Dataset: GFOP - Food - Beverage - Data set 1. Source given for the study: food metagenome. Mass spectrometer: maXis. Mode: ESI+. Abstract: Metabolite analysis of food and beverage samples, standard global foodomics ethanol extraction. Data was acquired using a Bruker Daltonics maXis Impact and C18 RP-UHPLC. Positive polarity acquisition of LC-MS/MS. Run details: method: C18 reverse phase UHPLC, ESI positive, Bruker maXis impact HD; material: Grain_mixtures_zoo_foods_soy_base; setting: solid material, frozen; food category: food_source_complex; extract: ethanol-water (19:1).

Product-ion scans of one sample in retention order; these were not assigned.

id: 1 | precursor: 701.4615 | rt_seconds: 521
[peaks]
(109.100,5%)
(184.072,4%)
(227.128,4%)
(229.141,5%)
(277.214,4%)
(335.218,4%)
(391.247,8%)
(577.510,4%)
(699.445,16%)
(701.458,100%)

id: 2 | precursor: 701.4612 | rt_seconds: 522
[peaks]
(151.110,4%)
(189.114,4%)
(227.129,5%)
(261.033,4%)
(333.203,5%)
(335.225,4%)
(638.618,4%)
(698.432,7%)
(699.439,18%)
(701.462,100%)

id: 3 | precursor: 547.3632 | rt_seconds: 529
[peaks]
(83.086,2%)
(313.279,3%)
(335.254,2%)
(545.346,8%)
(547.360,100%)

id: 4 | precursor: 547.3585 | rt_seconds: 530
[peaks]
(109.101,2%)
(229.144,3%)
(547.361,100%)

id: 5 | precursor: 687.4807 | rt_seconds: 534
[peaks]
(333.211,2%)
(335.218,6%)
(351.209,2%)
(375.248,2%)
(391.243,4%)
(409.256,3%)
(684.447,7%)
(685.384,2%)
(685.462,36%)
(687.481,100%)

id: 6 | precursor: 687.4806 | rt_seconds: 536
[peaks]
(335.216,8%)
(375.247,3%)
(391.243,4%)
(684.448,12%)
(685.462,50%)
(687.481,100%)

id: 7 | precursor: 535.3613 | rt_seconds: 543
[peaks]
(282.281,4%)
(533.345,11%)
(535.360,100%)

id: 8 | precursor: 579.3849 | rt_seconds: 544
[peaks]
(184.072,7%)
(267.121,4%)
(289.107,3%)
(313.269,6%)
(545.346,13%)
(577.370,27%)
(579.386,100%)

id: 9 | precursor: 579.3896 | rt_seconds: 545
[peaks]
(184.071,6%)
(313.272,11%)
(523.363,10%)
(545.343,27%)
(577.376,38%)
(579.387,100%)

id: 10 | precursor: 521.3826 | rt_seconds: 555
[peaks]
(109.099,5%)
(519.359,8%)
(521.382,100%)

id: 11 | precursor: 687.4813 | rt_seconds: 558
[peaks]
(227.128,3%)
(319.230,3%)
(335.218,3%)
(389.230,3%)
(599.390,10%)
(600.400,5%)
(670.474,3%)
(684.455,14%)
(685.464,31%)
(687.481,100%)

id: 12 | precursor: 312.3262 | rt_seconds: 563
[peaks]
(88.076,13%)
(312.326,100%)

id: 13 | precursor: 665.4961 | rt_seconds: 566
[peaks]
(277.219,2%)
(294.218,2%)
(353.231,4%)
(373.233,2%)
(409.259,3%)
(622.033,6%)
(645.467,2%)
(662.466,3%)
(663.472,11%)
(665.496,100%)

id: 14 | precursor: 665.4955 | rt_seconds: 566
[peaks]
(289.179,4%)
(317.210,3%)
(339.295,3%)
(353.228,5%)
(354.233,3%)
(409.255,3%)
(622.023,5%)
(663.442,8%)
(663.481,8%)
(665.496,100%)

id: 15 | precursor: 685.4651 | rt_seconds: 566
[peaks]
(213.113,9%)
(227.127,14%)
(339.291,8%)
(389.230,7%)
(495.367,6%)
(509.389,6%)
(597.375,20%)
(598.384,9%)
(683.448,24%)
(685.465,100%)

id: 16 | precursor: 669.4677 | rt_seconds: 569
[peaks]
(275.200,3%)
(357.201,3%)
(575.507,10%)
(622.028,17%)
(637.444,4%)
(665.501,6%)
(666.500,33%)
(667.450,14%)
(667.506,8%)
(669.471,100%)

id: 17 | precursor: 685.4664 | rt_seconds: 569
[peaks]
(227.132,11%)
(269.176,7%)
(339.288,18%)
(351.256,6%)
(401.223,7%)
(597.380,15%)
(665.475,8%)
(667.458,6%)
(683.448,29%)
(685.463,100%)

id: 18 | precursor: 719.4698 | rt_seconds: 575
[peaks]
(211.092,4%)
(437.215,7%)
(531.365,12%)
(532.368,5%)
(575.505,8%)
(576.509,6%)
(577.519,13%)
(578.534,3%)
(717.454,8%)
(719.470,100%)

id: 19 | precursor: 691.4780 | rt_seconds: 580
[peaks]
(227.128,3%)
(409.222,6%)
(410.225,6%)
(481.382,5%)
(503.372,6%)
(531.369,7%)
(532.368,4%)
(688.481,8%)
(689.493,48%)
(691.476,100%)

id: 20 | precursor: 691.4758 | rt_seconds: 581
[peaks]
(211.096,4%)
(351.215,5%)
(409.219,11%)
(410.221,4%)
(481.389,4%)
(503.377,8%)
(531.366,8%)
(688.478,9%)
(689.498,45%)
(691.475,100%)

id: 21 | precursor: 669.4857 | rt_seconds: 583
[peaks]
(189.115,15%)
(229.143,16%)
(293.214,13%)
(317.209,15%)
(339.291,15%)
(575.505,61%)
(622.024,45%)
(651.489,20%)
(666.449,22%)
(667.451,100%)

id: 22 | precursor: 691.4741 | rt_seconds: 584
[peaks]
(351.197,5%)
(405.223,5%)
(575.507,14%)
(688.485,54%)
(689.493,100%)

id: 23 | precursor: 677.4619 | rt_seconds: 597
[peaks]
(195.101,3%)
(211.094,3%)
(421.218,12%)
(489.357,8%)
(505.352,8%)
(576.508,6%)
(674.503,11%)
(675.444,6%)
(675.507,5%)
(677.459,100%)

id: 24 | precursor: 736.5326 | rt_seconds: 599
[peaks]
(133.100,1%)
(184.074,3%)
(453.240,2%)
(493.392,2%)
(564.397,1%)
(733.517,3%)
(734.528,1%)
(734.568,1%)
(736.534,100%)

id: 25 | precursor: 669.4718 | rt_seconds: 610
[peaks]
(319.224,5%)
(333.200,11%)
(334.205,3%)
(337.276,3%)
(339.292,5%)
(575.498,12%)
(622.029,7%)
(667.401,4%)
(667.467,3%)
(669.470,100%)

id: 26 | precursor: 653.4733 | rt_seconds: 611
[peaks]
(227.126,3%)
(317.208,4%)
(337.275,3%)
(338.276,3%)
(339.282,3%)
(373.229,4%)
(650.469,3%)
(651.452,5%)
(653.474,100%)

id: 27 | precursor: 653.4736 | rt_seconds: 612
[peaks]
(277.216,5%)
(313.271,4%)
(317.209,6%)
(337.277,4%)
(339.287,6%)
(340.290,3%)
(373.232,5%)
(650.497,7%)
(651.458,100%)
(653.472,56%)

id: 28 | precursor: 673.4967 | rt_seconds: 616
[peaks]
(335.220,6%)
(337.273,3%)
(391.242,5%)
(563.389,4%)
(573.486,6%)
(575.505,17%)
(576.501,10%)
(670.474,21%)
(671.487,58%)
(673.499,100%)

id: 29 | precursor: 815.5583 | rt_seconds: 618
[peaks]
(184.077,11%)
(509.384,5%)
(631.566,11%)
(632.575,6%)
(647.483,22%)
(648.498,10%)
(812.581,5%)
(813.534,14%)
(813.589,11%)
(815.563,100%)

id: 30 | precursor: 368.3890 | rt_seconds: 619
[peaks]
(144.137,21%)
(368.390,100%)
